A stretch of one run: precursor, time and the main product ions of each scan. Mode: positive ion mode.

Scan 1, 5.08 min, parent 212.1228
large (over 20%): 125.0913. medium (5 to 20%): 126.0963	126.1166	127.0977	143.1079	153.0948	154.9659	195.1064. small (up to 5%): 97.0888	113.0547	114.0792	125.0481	183.1947	188.9591	202.9986.

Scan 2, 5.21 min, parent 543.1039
large (over 20%): 265.0475	283.0677. medium (5 to 20%): 109.0482	120.9847	127.1028	148.0554	183.1110	185.1249	186.1356	203.0925	208.0965	217.1435	235.1409	244.1410	245.1310	247.0348	251.1859	265.0786	284.0670	321.1271	333.1371	365.9195	381.0405	391.2176	410.2457. small (up to 5%): 185.0670	187.1130	285.9366.

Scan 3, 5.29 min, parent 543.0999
large (over 20%): 265.0528	283.0670. medium (5 to 20%): 185.1246	229.0276	247.0422	251.1877	254.1511	284.0655	391.2264. small (up to 5%): 127.0591	128.0938	265.1118	285.0717	390.2294.

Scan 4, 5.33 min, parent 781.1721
large (over 20%): 109.0461	127.0593	207.0393	225.0557	243.0662	261.0786. medium (5 to 20%): 110.0498	110.0882	141.0157	208.0441	209.0471	210.0429	243.1218	244.0678	245.0646	259.1385	259.9891	260.1113	283.0772	320.9887	327.1863	422.0423	431.0908	439.6691	485.0494	485.1293	503.1291	616.8556.

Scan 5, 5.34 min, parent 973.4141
large (over 20%): 145.0723	163.0861	325.1692	326.1737. medium (5 to 20%): 109.0491	127.0593	147.0812	181.0984	223.0857	225.0523	241.1030	261.0790	283.0749	289.1421	314.9911	327.1717	334.2200	347.1432	366.1926	393.0055	419.0114	452.1020	487.2532	496.9252	588.2181	607.8817	627.3454	839.1511.

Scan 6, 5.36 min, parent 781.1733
large (over 20%): 109.0459	207.0383	225.0552	243.0664	261.0804. medium (5 to 20%): 127.0592	127.1138	189.0832	208.0522	244.0715	259.1329	262.0897	263.0884	283.0742	298.7080	315.0816	341.0536	454.9904	485.1216	566.2275. small (up to 5%): 131.1047	225.1309	375.8866	381.1375	467.0957	492.1055	502.9844	599.3852.

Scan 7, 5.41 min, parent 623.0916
large (over 20%): 394.0367	476.0724	478.0692	540.0956	558.1107. medium (5 to 20%): 289.9933	332.0084	352.0161	396.0343	414.0459	416.0438	456.0629	458.0605	479.0670	541.1006. small (up to 5%): 269.9815	290.9765	311.9982	334.0036	354.0132	374.0260	392.0406	559.1143.

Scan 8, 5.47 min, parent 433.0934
large (over 20%): 99.0007	109.0461	127.0594	207.0401. medium (5 to 20%): 110.0518	173.0487	225.0517	243.0686. small (up to 5%): 158.0658	164.1084	197.1255	209.1297	210.1545	213.1227	217.1237	221.1808	224.9768	229.9720	250.9148	286.1895	293.2227	296.2027	308.0166	326.1698	356.9848	365.2479	372.2859	431.2575.

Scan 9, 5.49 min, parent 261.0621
large (over 20%): 98.9995	109.0452	197.1242. medium (5 to 20%): 110.0473	126.0965	128.0635	134.9156	135.0890	141.0289	141.1196	142.1104	154.0777	176.0065	176.1401	179.0054	198.1281	202.0382	213.9561	215.1422	225.0587	245.1092	245.2073. small (up to 5%): 117.0141	181.1318.

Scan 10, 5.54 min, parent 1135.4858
large (over 20%): 145.0736	163.0856	325.1673. medium (5 to 20%): 164.0927	283.0589	289.1424	326.1708	487.2480. small (up to 5%): 181.0999	243.0656	290.1453	503.1514	581.0947	896.4984.

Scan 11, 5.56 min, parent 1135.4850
large (over 20%): 145.0739	163.0864	325.1665. medium (5 to 20%): 243.0635	261.0763	283.0619	289.1396	326.1698	487.2440. small (up to 5%): 100.0693	127.0374	127.0588	181.1027	182.1026	204.1263	253.1141	271.1353	433.7479	471.0963	485.1310	488.2671	507.0221	521.1525	769.1011	853.3762	1083.5212.

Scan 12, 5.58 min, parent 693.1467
large (over 20%): 109.0458	173.0493	207.0372	225.0546	243.0661	261.0789	622.1310. medium (5 to 20%): 110.0522	117.0132	127.0567	130.0669	171.0304	189.0786	196.9911	226.0631	244.0699	274.1308	281.0874	308.7114	315.0773	385.1961	424.7517	427.7493	433.1255	467.9445	479.3210	485.1318	623.1353.

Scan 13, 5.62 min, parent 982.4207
large (over 20%): 145.0758	163.0849	325.1695	487.2492. medium (5 to 20%): 146.0756	219.0354	243.0652	283.0721	289.1448	326.1669	342.2195	452.2791	488.2522	489.2410	515.1469	649.3264	811.4002. small (up to 5%): 225.1284	261.0921	273.0853	307.1367	327.1615	367.0636	371.0627	544.1469	575.1012	596.2706	625.3622.

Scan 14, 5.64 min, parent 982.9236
large (over 20%): 145.0751	163.0842	325.1659	326.1726	487.2506. medium (5 to 20%): 237.0500	283.0724	289.1316	342.1963	343.1782	407.9977	415.0876	443.1896	447.6934	451.2160	485.1344	488.2469	503.0774	515.7343	543.1432	545.1549	631.8052	643.3685	649.3205	650.3278	662.2267	721.1780	811.4056.

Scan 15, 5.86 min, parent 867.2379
large (over 20%): 347.1525. medium (5 to 20%): 348.1569	445.1476. small (up to 5%): 261.0835	344.1471	446.1508	461.1133.

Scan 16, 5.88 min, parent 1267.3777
large (over 20%): 261.0801	325.1671	423.1603	487.2464	649.3282	747.3173. medium (5 to 20%): 145.0726	163.0872	289.1387	326.1695	424.1648	488.2514	521.1514	585.2399	650.3262	748.3242	845.3191. small (up to 5%): 262.0852.

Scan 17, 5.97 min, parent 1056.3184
large (over 20%): 261.0810	325.1668	423.1605	487.2467	649.3283	747.3190. medium (5 to 20%): 145.0732	163.0869	225.0532	289.1396	326.1706	424.1618	488.2526	521.1559	585.2405	650.3270	845.3160. small (up to 5%): 262.0903	279.0989	748.3107	846.3063.

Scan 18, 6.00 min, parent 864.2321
large (over 20%): 261.0794	325.1671	347.1531	445.1466	506.2245. medium (5 to 20%): 99.0023	145.0719	163.0860	225.0513	326.1714	344.1449	348.1577	423.1597	424.1680	425.1808	461.1178	487.2455	506.7246	555.2128	785.2807. small (up to 5%): 363.1281	507.2273	559.1010	649.3291	769.3035.

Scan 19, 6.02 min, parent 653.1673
large (over 20%): 145.0732	344.1436	345.1431	461.1154	559.1096. medium (5 to 20%): 98.9990	127.0585	133.0730	163.0864	213.0534	225.0602	231.0680	261.0806	347.1556	425.1679	445.1509	462.1191	479.1347	506.2122	506.7293	507.2283	541.0916. small (up to 5%): 181.1010	284.1237	321.9714	326.1728	463.1203	623.2049.

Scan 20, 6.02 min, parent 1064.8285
large (over 20%): 261.0811	325.1672	347.1547	423.1575	445.1482	487.2477	747.3212	845.3148	867.2976. medium (5 to 20%): 145.0712	163.0843	225.0508	262.0820	326.1692	424.1634	446.1453	488.2477	521.1544	585.2432	649.3282	650.3351	748.3260	769.3018	846.3267	868.3045. small (up to 5%): 289.1404	348.1593	425.1641.

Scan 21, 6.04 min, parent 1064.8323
large (over 20%): 261.0802	325.1672	347.1515	423.1599	445.1479	487.2448	747.3237	845.3130	867.3044. medium (5 to 20%): 145.0722	163.0864	289.1396	326.1702	424.1664	446.1529	488.2489	521.1507	585.2444	649.3244	650.3276	748.3236	769.3063	846.3084	868.2998. small (up to 5%): 99.0008	225.0545	262.0789	749.3293.

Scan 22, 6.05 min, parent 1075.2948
large (over 20%): 145.0718	261.0791	325.1641	423.1593	445.1449	487.2492	506.2285	506.7313	717.2865	717.8036	766.2935	867.2964	883.2715. medium (5 to 20%): 98.9998	163.0867	262.0859	326.1651	347.1588	461.1246	521.1475	555.2196	604.2195	649.3303	668.3083	717.3198	747.3151	785.2718	884.2679.

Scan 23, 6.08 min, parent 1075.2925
large (over 20%): 261.0815	325.1661	423.1617	445.1365	487.2482	506.2274	506.7255	717.2997	883.2691. medium (5 to 20%): 127.0574	145.0727	163.0864	225.0571	262.0857	289.1398	326.1711	344.1458	488.2504	521.1583	555.2245	555.7332	668.3038	718.2927	747.3243	766.3097	785.2750	867.2975	884.2720.

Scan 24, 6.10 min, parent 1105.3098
large (over 20%): 261.0803	325.1669	423.1610	487.2478	649.3226	747.3246	845.3103. medium (5 to 20%): 145.0761	163.0857	263.0945	326.1753	424.1628	488.2461	489.2536	513.3167	521.1517	567.2139	585.2363	586.2444	650.3407	748.3149	846.3112. small (up to 5%): 99.0001	225.0576	289.1404	327.1787	549.1990	811.7051.

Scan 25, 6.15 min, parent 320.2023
large (over 20%): 233.1661	261.1667	262.1689. medium (5 to 20%): 98.0779	136.0961	155.1064	188.1400	216.1381	234.1696. small (up to 5%): 108.0706	113.0499	126.0645	134.0869	136.1258	137.1028	162.0778	214.1113	217.1355	219.1146	232.1853	260.1901	263.1770	303.1989.

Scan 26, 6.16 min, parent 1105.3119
large (over 20%): 261.0815	325.1677	423.1624	487.2423	747.3197	845.3123. medium (5 to 20%): 145.0777	163.0810	262.0843	289.1368	326.1696	424.1667	488.2481	521.1520	585.2434	586.2509	649.3150	650.3351	651.3297	748.3176	846.3203	1071.4758. small (up to 5%): 307.1518	327.1751	519.2498	522.1547	603.2521	891.4182.

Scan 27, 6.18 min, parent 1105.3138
large (over 20%): 261.0801	325.1654	423.1609	487.2477	521.1567	649.3184	747.3303	845.3137. medium (5 to 20%): 145.0740	163.0887	225.0551	289.1464	326.1669	327.1675	424.1622	488.2529	519.2369	585.2445	586.2464	748.3222	793.7545	846.3212	847.3266. small (up to 5%): 98.9999	263.0989	286.1199	749.3474	775.3630.

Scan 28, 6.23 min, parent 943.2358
large (over 20%): 163.0858	261.0784	325.1666. medium (5 to 20%): 99.0024	145.0715	183.0437	225.0556	261.1228	262.0777	326.1694	327.1744	347.1449	423.1566	487.2491	489.2661	627.4438	649.3154. small (up to 5%): 164.0882	314.0024	325.1244	357.2222	420.4200	433.1692	627.3843.

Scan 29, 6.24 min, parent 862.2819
large (over 20%): 145.0733	163.0863	261.0804	325.1664	344.1437	347.1537	461.1131	506.2243. medium (5 to 20%): 99.0004	127.0585	225.0518	262.0812	289.1458	326.1696	363.1356	423.1607	424.1552	425.1843	445.1463	479.1246	487.2487	559.1088	785.2757	786.2684. small (up to 5%): 348.1532	506.7336	507.2244	767.2707.

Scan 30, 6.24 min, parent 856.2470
large (over 20%): 163.0856	261.0793	325.1675	347.1519	423.1574	445.1459. medium (5 to 20%): 145.0736	262.0809	289.1408	326.1696	348.1571	416.9442	424.1653	446.1545	447.1439	487.2501	521.1536	585.2395	649.3289	747.3150	769.3034. small (up to 5%): 99.0024	164.0918	225.0577	290.1411	347.1092	349.1546	425.1783.

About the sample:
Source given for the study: Colostethus panamansis
Mass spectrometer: maXis
Run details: extract: ethyl acetate; setting: ventral skin; medium: R2A broth
Dataset: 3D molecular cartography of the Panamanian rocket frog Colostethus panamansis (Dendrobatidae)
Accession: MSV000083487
